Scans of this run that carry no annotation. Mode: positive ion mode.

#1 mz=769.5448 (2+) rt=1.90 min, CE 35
# Peak m/z;relative abundance
133.0853;100
177.1115;47
173.4637;47
221.1378;24
173.4542;21
761.5326;16
1257.8961;16
134.0886;15
762.0316;14
1213.8818;14
1258.9066;12
229.6506;10
283.1740;9
1081.8129;9
342.3442;9
1134.4010;8
1302.9210;8
922.0214;8
1118.3179;8
385.3659;8
799.3589;8
673.8357;8
1169.8364;8
131.0697;7
1007.9951;7
386.3706;7
356.2938;7
175.0956;7

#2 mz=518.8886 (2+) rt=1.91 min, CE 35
# Peak m/z;relative abundance
133.0853;100
177.1113;46
173.4645;35
503.3050;35
173.4548;28
221.1377;27
199.1245;26
134.0887;13
199.6263;11
155.0988;10
491.3551;9
405.3400;8
471.0353;8
284.1544;8
485.7605;8
222.1414;8
275.0102;8
217.3325;8
178.1147;7
221.3965;7
243.5537;7
146.0932;7
124.0804;7
243.1503;7
208.0652;7
208.5174;7
260.5282;7
214.7204;7

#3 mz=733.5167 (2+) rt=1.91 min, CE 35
# Peak m/z;relative abundance
133.0853;100
177.1114;44
221.1375;28
173.4621;26
733.5209;20
725.5037;16
313.3092;15
199.1245;13
265.1638;13
357.3354;12
725.0029;10
1004.6160;10
1229.8730;9
353.2161;9
309.1900;8
1185.8469;8
243.1503;8
1184.8408;8
131.0697;7
1228.8638;7
134.0888;7
1141.8165;7
960.5917;7
613.3779;6
207.6378;6
612.8787;6
1140.8184;6
1096.7887;6

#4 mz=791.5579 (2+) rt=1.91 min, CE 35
# Peak m/z;relative abundance
133.0854;100
177.1114;43
221.1376;24
173.4569;20
784.0480;18
134.0886;12
341.3409;12
1345.9469;10
199.1245;10
1257.9034;9
783.5454;9
175.0960;9
1093.6736;8
342.3443;8
386.3707;8
1049.6470;8
1301.9263;7
1213.8757;7
283.1744;7
265.1640;7
385.3665;7
1346.9586;7
229.6513;7
178.1153;7
397.2424;7
1137.7019;6
961.5912;6
917.5677;6

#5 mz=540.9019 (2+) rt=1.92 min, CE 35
# Peak m/z;relative abundance
133.0853;100
177.1114;58
221.1377;34
327.2010;28
199.1243;20
406.2478;16
173.4630;15
117.0904;12
147.3528;11
147.3626;11
635.3839;11
860.6600;11
173.4556;11
1043.3219;9
435.6223;8
147.3722;8
239.1487;8
357.2216;8
328.3850;8
373.1506;8
173.6909;7
147.3829;7
147.3422;7
141.3326;7
165.8516;7
242.2352;7
152.6771;7
111.1166;6

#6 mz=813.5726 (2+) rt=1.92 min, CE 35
# Peak m/z;relative abundance
177.1114;100
173.4630;69
221.1375;57
813.5707;51
805.5587;43
341.3406;38
805.0561;29
353.2161;26
199.1243;24
1256.8977;23
385.3677;21
1434.0057;21
1212.8716;18
265.1641;18
309.1903;18
1092.6661;17
1300.9271;17
161.1165;16
251.6637;15
1301.9276;15
173.4539;15
960.5884;15
1224.7548;14
397.2433;14
1004.6148;14
1345.9524;14
1389.9888;13
1344.9498;13

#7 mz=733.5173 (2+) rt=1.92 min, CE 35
# Peak m/z;relative abundance
133.0853;100
173.4591;67
177.1114;42
735.0208;29
221.1375;19
134.0887;15
1186.8458;14
1274.8966;14
357.3358;13
1230.8733;13
313.3098;12
726.0028;11
1098.7955;11
726.5060;10
961.5880;10
309.1896;9
1231.8804;9
735.4661;8
222.1401;8
178.1150;7
358.3384;7
131.0697;7
1094.6761;7
311.2490;6
1424.4174;6
275.1405;6
353.2178;6
1127.2531;6

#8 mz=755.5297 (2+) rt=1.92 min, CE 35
# Peak m/z;relative abundance
133.0853;100
177.1115;47
755.5284;34
221.1374;28
747.5176;20
313.3092;19
199.1245;14
357.3355;9
131.0696;9
960.5955;9
1228.8640;9
1229.8679;9
1004.6174;8
283.1745;8
1273.8950;8
229.6511;8
1140.8136;8
353.2161;7
916.5651;7
309.1895;7
314.3124;7
134.0887;7
243.1506;7
1097.7914;7
265.1633;7
1272.8899;7
828.5118;6
1141.8127;6

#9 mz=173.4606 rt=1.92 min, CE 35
# Peak m/z;relative abundance
173.4578;100
147.3503;75
147.3591;56
147.3386;55
147.3699;54
102.3642;38
147.3803;38
147.3298;36

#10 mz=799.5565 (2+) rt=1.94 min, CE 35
# Peak m/z;relative abundance
133.0853;100
177.1114;45
799.5542;32
221.1374;30
173.4645;22
313.3095;17
173.4545;15
283.1749;11
791.5417;11
1228.8651;11
397.2425;10
309.1901;10
357.3344;10
1273.8940;10
1004.6185;10
1229.8667;9
353.2157;9
791.0436;8
1092.6663;8
175.0959;7
199.1248;7
1317.9258;7
1096.7954;7
314.3124;6
265.1637;6
269.2833;6
1031.6200;6
916.5669;6

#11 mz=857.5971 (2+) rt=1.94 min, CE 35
# Peak m/z;relative abundance
177.1113;100
173.4558;76
173.4652;56
199.1246;42
221.1374;41
341.3406;33
850.0887;32
849.5853;29
1301.9254;27
1389.9836;26
178.1154;23
1169.8466;19
219.1215;19
309.1887;17
385.3656;15
589.3147;15
363.7340;15
338.4698;15
265.1634;15
340.5345;15
1268.1156;15
270.0583;14
580.7935;14
397.2394;14
156.1572;12
144.2546;10

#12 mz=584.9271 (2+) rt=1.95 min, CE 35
# Peak m/z;relative abundance
133.0853;100
172.1147;99
173.4621;82
177.1114;48
337.1359;32
199.1245;26
221.1376;25
116.0522;23
156.1378;20
371.2269;16
568.0800;13
283.1735;13
131.0695;12
652.4088;11
117.0903;11
679.3992;10
477.5563;9
1038.3705;9
433.0716;9
341.3418;8
912.0178;8
146.9515;8
255.3435;8
248.5475;8
256.0658;8
151.8859;8
223.2406;8
233.5045;7

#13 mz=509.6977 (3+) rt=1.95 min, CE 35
# Peak m/z;relative abundance
173.4579;100
133.0853;81
177.1113;60
430.3219;41
221.1377;36
199.1248;24
737.0483;24
959.1934;23
737.1178;23
156.7538;23
262.2957;22
243.8638;21
775.3958;20
473.8682;20
233.1457;20
253.9186;20
225.8191;19
242.5390;18
178.7369;18
204.6850;17
155.5028;16
147.0268;15

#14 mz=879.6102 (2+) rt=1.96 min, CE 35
# Peak m/z;relative abundance
173.4587;100
177.1115;28
221.1380;27
173.4678;13
1455.5625;12
1339.0042;11
175.0959;11
699.5739;9
347.0217;9
531.6893;9
207.2906;8
259.0246;8
157.4510;8
282.9864;8
220.8968;7
281.1345;7
145.8169;6

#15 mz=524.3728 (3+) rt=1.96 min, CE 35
# Peak m/z;relative abundance
173.4592;100
133.0853;88
177.1114;34
221.1376;25
313.3086;16
1050.4841;14
1100.1880;13
460.3476;13
680.9709;13
1024.1122;13
783.1595;12
959.4503;12
243.1496;12
311.2707;12
393.3079;12
571.3442;11
258.2644;11
207.6374;10
269.1478;10
228.6011;10
145.1450;10
247.9701;10
144.4718;9
144.4650;9
180.3627;9
146.4132;9

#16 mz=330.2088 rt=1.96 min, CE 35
# Peak m/z;relative abundance
98.9837;100
224.8454;42
100.8997;41
309.1534;38
180.0748;37

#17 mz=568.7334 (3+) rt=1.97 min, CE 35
# Peak m/z;relative abundance
177.1113;100
221.1375;71
173.4628;67
283.1738;22
313.3088;21
353.2162;20
199.1246;20
357.3363;19
679.4110;17
173.4537;17
207.6380;17
876.6509;16
309.1899;15
243.1503;14
551.4499;13
720.6333;12
1445.5360;12
265.1643;12
1475.4159;12
199.6257;11
487.9739;11
485.2923;11
327.1987;11
608.3841;11
212.1330;10
229.6504;10
1048.6384;10
325.5145;10

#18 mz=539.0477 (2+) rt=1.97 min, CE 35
# Peak m/z;relative abundance
173.4628;100
133.0853;62
177.1114;26
221.1371;26
327.1999;26
173.4537;23
523.4169;16
982.3634;14
218.4010;14
239.1629;14
413.8585;13
239.1475;13
487.8592;13
204.2512;13
215.6875;13
194.5686;12
412.5112;12
170.4567;12
241.1554;11
115.0937;10
129.2024;10
160.4423;9
138.6909;9
110.5202;9
127.7292;9
112.3401;8
112.5080;8
121.8686;8

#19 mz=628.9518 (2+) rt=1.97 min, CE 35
# Peak m/z;relative abundance
133.0851;100
177.1112;46
221.1374;36
173.4608;22
199.1248;19
147.3532;16
283.1739;15
147.3628;15
904.6917;13
341.3415;13
385.3649;12
449.9868;12
164.5527;12
165.4848;12
820.8841;12
147.3419;11
147.3229;11
190.8690;11
233.9783;10
147.3153;10
131.6660;10
303.0933;10
147.3731;10
191.6327;9
147.3344;9
150.1416;9
163.3849;9
117.0903;9

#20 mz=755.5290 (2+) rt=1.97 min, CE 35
# Peak m/z;relative abundance
173.4636;100
133.0852;72
177.1112;60
173.4542;45
221.1373;31
755.5268;29
747.0161;27
1273.8920;24
356.2647;17
731.7625;16
1273.0492;16
366.3845;15
1240.1271;15
646.8474;15
585.1996;14
204.8192;14
161.7344;13
185.3604;13
173.8436;13
204.8076;12
202.6286;12
203.6216;11
145.9771;11
149.8026;11
134.9090;11
130.0902;9

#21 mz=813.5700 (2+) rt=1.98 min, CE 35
# Peak m/z;relative abundance
173.4562;100
177.1116;50
173.4653;42
1554.7927;34
385.3671;33
1257.6188;33
1401.1135;32
1065.7783;31
571.0016;30
359.4557;28
247.3008;27
806.0609;27
259.5635;26
225.4613;25
251.9248;25
234.9906;24
246.6771;24
248.1497;24
161.3106;23
144.7796;21
158.7816;20
136.9776;19
144.7305;18

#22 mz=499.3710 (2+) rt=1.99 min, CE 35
# Peak m/z;relative abundance
173.4617;100
133.0853;43
105.0691;24
177.1113;20
384.2335;13
664.6603;12
208.1596;10
769.0440;10
313.6348;10
163.2195;9
275.6937;9
183.2144;9
263.8493;9
203.7981;8
157.1333;8
149.4440;8
139.6870;8
161.0492;8
161.5939;7
107.7135;7
134.5962;7
105.4284;6
105.8920;6
105.8571;6

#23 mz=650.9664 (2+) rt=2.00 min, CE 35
# Peak m/z;relative abundance
133.0852;100
177.1113;49
173.4593;27
221.1376;23
1256.8972;14
117.0903;12
341.3409;11
309.1893;8
243.1513;7
811.4880;7
265.1630;7
385.3685;7
175.0960;7
199.1247;7
219.1218;7
131.0695;7
273.6789;6
1286.1858;5
767.4575;5
784.4904;5
155.0983;5
357.1471;5
134.0889;5
468.9436;5
1130.8698;5
960.5884;5
146.0927;5
244.4863;5

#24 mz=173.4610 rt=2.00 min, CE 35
# Peak m/z;relative abundance
173.4574;100
75.3466;15
110.6416;15
60.2393;14
79.9972;13
84.7097;13
77.9092;12
55.5261;12
55.6646;12

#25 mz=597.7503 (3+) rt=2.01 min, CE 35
# Peak m/z;relative abundance
177.1113;100
221.1375;61
147.3620;40
199.1246;38
147.3532;29
173.4574;29
295.6901;29
1012.2844;27
147.3718;25
1638.2068;24
819.1200;23
398.2451;23
253.3024;23
445.1240;23
540.3750;22
173.4644;22
829.4886;22
147.3438;22
371.2243;20
147.3802;20
307.0596;19
355.4060;19
278.5892;19
158.3378;19
224.5437;18
183.8962;17
149.1396;17
145.7849;17

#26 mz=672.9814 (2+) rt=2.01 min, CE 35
# Peak m/z;relative abundance
133.0853;100
173.4615;62
177.1113;60
221.1376;18
341.3407;16
376.1933;14
920.6609;14
862.7304;13
465.3814;13
434.0558;12
327.2003;12
471.0696;12
357.1469;12
173.4471;11
153.7414;11
153.7339;10
199.1242;10
131.0688;9
135.2457;8
121.8927;8
118.3744;7

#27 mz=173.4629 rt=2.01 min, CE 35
# Peak m/z;relative abundance
173.4599;100
55.5906;9
159.9680;9
98.2471;8
68.1956;8
103.7070;8
130.6040;8
156.3587;8
86.0839;8
112.4549;8
83.7453;8
53.5102;8
144.0753;7
71.8246;7
75.7360;7

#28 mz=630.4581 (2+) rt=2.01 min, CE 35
# Peak m/z;relative abundance
173.4607;100
133.0853;41
177.1115;21
283.2624;15
621.9446;12
398.8515;12
237.5461;10
528.1874;10
568.5313;10
259.5895;10
302.2501;9
276.4698;9
328.5762;9
140.7962;8
169.6520;8
128.6742;7
159.3957;7
131.9729;7
127.9823;7
156.7732;7
165.4437;6

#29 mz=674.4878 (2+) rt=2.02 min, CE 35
# Peak m/z;relative abundance
173.4622;100
133.0852;66
177.1114;37
221.1377;31
1301.9229;20
283.2622;17
353.2157;13
1302.9379;12
341.3398;11
1175.7651;10
233.0435;9
394.5165;9
181.4118;8
153.7892;8
193.5141;8
178.1153;8
206.5753;8
232.5652;7
154.2496;7
127.1344;7
153.8596;7
149.7347;7

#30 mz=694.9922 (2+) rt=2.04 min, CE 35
# Peak m/z;relative abundance
133.0851;100
177.1115;59
221.1376;31
1344.9471;23
173.4627;20
341.3387;16
455.0671;16
872.8859;15
1316.9508;15
811.5069;15
336.8363;14
490.2563;14
866.3474;14
502.8317;14
380.2787;14
777.2979;13
513.9235;13
227.6944;12
152.6205;10
134.0888;10
121.9514;10
136.0598;9
125.6517;9
126.3672;9

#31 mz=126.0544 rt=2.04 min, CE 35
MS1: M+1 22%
# Peak m/z;relative abundance
126.0543;100
53.0382;9
81.0330;7
71.0123;7
80.0490;6
56.0491;6
108.0437;4
54.0334;4
70.0647;4
55.0539;3
109.0278;3
98.0595;2
57.0332;2
68.9968;2
55.0176;1
60.9594;1

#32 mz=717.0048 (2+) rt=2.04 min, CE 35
# Peak m/z;relative abundance
133.0853;100
177.1114;50
173.4627;39
221.1373;31
341.3407;21
1256.9012;14
1394.9338;14
385.3657;12
747.2963;11
300.9813;11
239.1479;11
199.1242;10
1096.9176;10
639.7899;10
297.3135;10
536.6802;10
1097.6842;10
236.1921;9
459.7773;9
613.6133;9
378.8688;8
521.8703;8
175.0952;8
227.0793;8
131.0699;8
155.0981;7
170.1521;7
172.6130;7

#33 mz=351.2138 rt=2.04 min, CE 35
# Peak m/z;relative abundance
351.2133;100
315.1943;4
268.1830;4
156.0525;4

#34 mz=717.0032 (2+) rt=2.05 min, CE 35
# Peak m/z;relative abundance
133.0853;100
177.1116;57
173.4555;57
221.1373;32
173.4651;26
341.3412;17
562.2269;14
218.5886;14
198.0860;14
803.6101;14
274.2737;12
555.6284;12
188.5090;11
123.1846;9
131.9224;9
127.0069;9
133.2152;8

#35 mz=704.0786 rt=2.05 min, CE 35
# Peak m/z;relative abundance
89.0599;100
133.0863;63
177.1126;28
87.0442;21
117.0912;12
85.1013;9
177.1044;8
221.1387;7
102.0678;7
131.0704;5
552.4597;5
436.3459;5
134.1097;5
410.1346;5
236.1767;5
278.9373;5
159.1019;5
653.7563;5
623.9977;5
250.2681;4
107.0728;4
121.9736;4

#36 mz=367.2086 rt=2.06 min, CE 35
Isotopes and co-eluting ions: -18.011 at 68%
# Peak m/z;relative abundance
367.2090;100
99.9071;19
237.0140;16
200.9638;15
345.2825;15
116.8448;13
95.0651;13

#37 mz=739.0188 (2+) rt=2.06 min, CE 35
# Peak m/z;relative abundance
133.0852;100
173.4554;85
173.4651;70
177.1111;62
916.5645;21
1281.9884;17
771.9008;16
265.1639;16
311.5473;16
1040.0735;16
655.0900;15
431.3927;15
651.3914;14
1458.9241;14
243.0757;14
221.1369;14
273.0203;13
195.4713;13
790.5896;13
436.3453;13
257.3411;13
131.0696;13
226.2198;12
224.7450;11
223.3031;11
138.0607;11
145.0092;10
163.3921;10

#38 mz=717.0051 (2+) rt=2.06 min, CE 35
# Peak m/z;relative abundance
133.0853;100
173.4635;71
177.1112;42
173.4543;37
1389.9780;28
221.1373;25
341.3389;19
1238.2014;18
780.2020;18
265.1630;18
351.2024;17
1360.8853;17
375.3735;17
542.0459;17
686.2562;17
1257.4207;16
384.6930;16
280.0406;15
272.2446;15
270.9761;14
139.3267;12
126.0102;12
125.8200;12

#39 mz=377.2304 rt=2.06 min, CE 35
# Peak m/z;relative abundance
377.2297;100
359.2196;23
301.0437;9
282.2369;8
82.9887;7
171.8039;7
169.1009;7

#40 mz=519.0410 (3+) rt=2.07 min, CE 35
# Peak m/z;relative abundance
133.0853;100
177.1114;57
221.1375;34
199.1244;16
173.4629;10
309.1898;8
341.3406;8
283.1740;8
265.1636;7
243.1502;6
547.3314;6
155.0982;6
353.2159;6
175.0957;6
591.3625;6
635.3840;5
239.1477;5
397.2412;5
385.3675;5
327.1998;5
131.0696;5
608.3846;4
503.3060;4
860.6623;4
229.6513;4
652.4065;4
696.4379;4
740.4609;4

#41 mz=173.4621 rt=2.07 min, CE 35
# Peak m/z;relative abundance
173.4642;100
109.1007;29
76.9793;28
112.4655;28
76.6558;26
82.7873;22

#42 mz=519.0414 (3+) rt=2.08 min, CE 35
# Peak m/z;relative abundance
133.0852;100
177.1114;56
173.4624;31
221.1374;25
503.3047;17
155.0984;8
131.0697;8
265.1635;8
134.0885;8
222.1405;8
199.1242;8
178.1147;8
221.6387;7
386.3707;7
243.6533;6
199.6263;6
353.2151;6
283.1750;6
635.3841;6
341.3406;6
1056.7062;5
354.2181;5
385.3659;5
1363.8105;4
797.9080;4
175.0946;4
270.6147;4
320.0488;4

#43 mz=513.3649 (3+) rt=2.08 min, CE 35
# Peak m/z;relative abundance
133.0852;100
173.4627;73
904.5418;47
177.1113;40
905.5477;29
221.1379;26
199.1242;16
384.2357;13
269.1516;12
652.4073;12
173.4534;12
155.0983;12
243.1499;10
452.7773;10
283.1748;9
681.8963;9
131.0695;9
147.0791;9
679.4042;9
503.3072;9
433.9902;8
937.2662;8
384.7370;8
494.0976;8
167.2602;8
265.1623;8
200.2806;7
353.4612;7

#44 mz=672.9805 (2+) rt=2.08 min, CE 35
# Peak m/z;relative abundance
133.0853;100
177.1113;100
343.1294;81
147.3550;79
173.4558;60
147.3652;57
147.3450;49
173.4633;48
791.9473;46
317.0250;42
400.8669;40
156.8376;36
147.3357;35
172.9274;35
153.4635;33
182.0748;33
166.7681;32
123.5133;29
132.7361;28
141.9745;28
120.5701;27
147.3748;26
118.6077;24

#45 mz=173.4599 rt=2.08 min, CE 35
# Peak m/z;relative abundance
52.8147;100
111.2588;95
50.3960;92
53.8817;91
88.0029;88
51.4274;87
83.3536;86

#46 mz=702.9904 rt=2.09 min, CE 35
# Peak m/z;relative abundance
89.0599;100
133.0862;70
177.1127;51
221.1393;26
87.0442;22
85.1013;15
117.0913;15
199.1257;12
131.0704;9
341.3426;9
309.1924;9
317.2215;7
173.0862;7
97.1011;6
175.0968;6
135.1348;6
188.0550;6
352.7001;6
243.0861;5
157.1922;5
288.2379;5
83.8983;5

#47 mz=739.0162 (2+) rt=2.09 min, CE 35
# Peak m/z;relative abundance
173.4601;100
133.0852;57
177.1113;25
199.1237;10
445.2412;8
313.0719;8
309.1874;7
354.1547;7
221.1373;7
442.3206;6
158.5093;6
137.0726;6
198.0353;6
144.9927;6

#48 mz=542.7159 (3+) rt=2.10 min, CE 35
# Peak m/z;relative abundance
173.4609;100
177.1113;67
221.1375;37
199.1241;19
1207.1976;15
283.1735;14
916.5652;13
639.1532;13
1385.0636;13
760.7659;12
627.3837;11
814.8318;11
404.7085;10
235.0622;10
223.7767;10
219.8208;10
181.7729;9
145.0315;9
173.5939;9
169.7381;9
164.5063;8
169.7602;8
142.2102;8

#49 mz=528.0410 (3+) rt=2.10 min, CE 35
# Peak m/z;relative abundance
133.0854;100
177.1115;50
221.1376;36
173.4640;34
283.1743;22
173.4549;17
265.1641;12
1386.5831;12
341.3395;12
868.0329;12
397.2431;11
199.1238;10
300.1634;10
818.2681;10
327.2022;10
1111.1360;10
1359.6807;9
221.6392;9
134.0887;9
225.2891;9
249.4459;9
901.3520;9
400.9364;8
266.9377;8
372.2976;8
225.0927;8
306.7924;8
344.5885;8

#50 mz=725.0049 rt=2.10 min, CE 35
# Peak m/z;relative abundance
89.0599;100
133.0859;30
87.0442;27
177.1120;24
85.1013;21
112.9606;17
251.2582;16
639.1044;16
117.0917;15
204.9985;15
345.3319;15
197.1198;15
198.0452;15
461.1010;14
395.8235;14
331.2857;14
255.0147;13
175.8701;13
155.8721;13
114.0620;13

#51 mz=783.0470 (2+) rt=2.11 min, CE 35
# Peak m/z;relative abundance
173.4632;100
133.0851;68
173.4536;30
177.1114;26
221.1376;22
1521.0526;19
699.2078;12
1037.2991;12
1353.6863;11
553.5824;11
507.2398;11
1028.5961;11
131.0695;10
194.1201;10
198.0920;10
209.9647;10
201.3132;9
273.7186;9
184.8842;8
169.7424;8
158.7226;8
136.9134;7

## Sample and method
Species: Homo sapiens
Acquired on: Obitrap ID-X Tribrid
Study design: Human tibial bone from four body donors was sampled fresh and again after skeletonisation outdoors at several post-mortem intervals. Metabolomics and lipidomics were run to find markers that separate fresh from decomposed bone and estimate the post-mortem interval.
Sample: method: HILIC, positive ESI, metabolomics; decomposition stage: Fresh; material: tibial bone; time: 2-10 days (fresh, pre-placement); clinical group: deceased body donor
Project: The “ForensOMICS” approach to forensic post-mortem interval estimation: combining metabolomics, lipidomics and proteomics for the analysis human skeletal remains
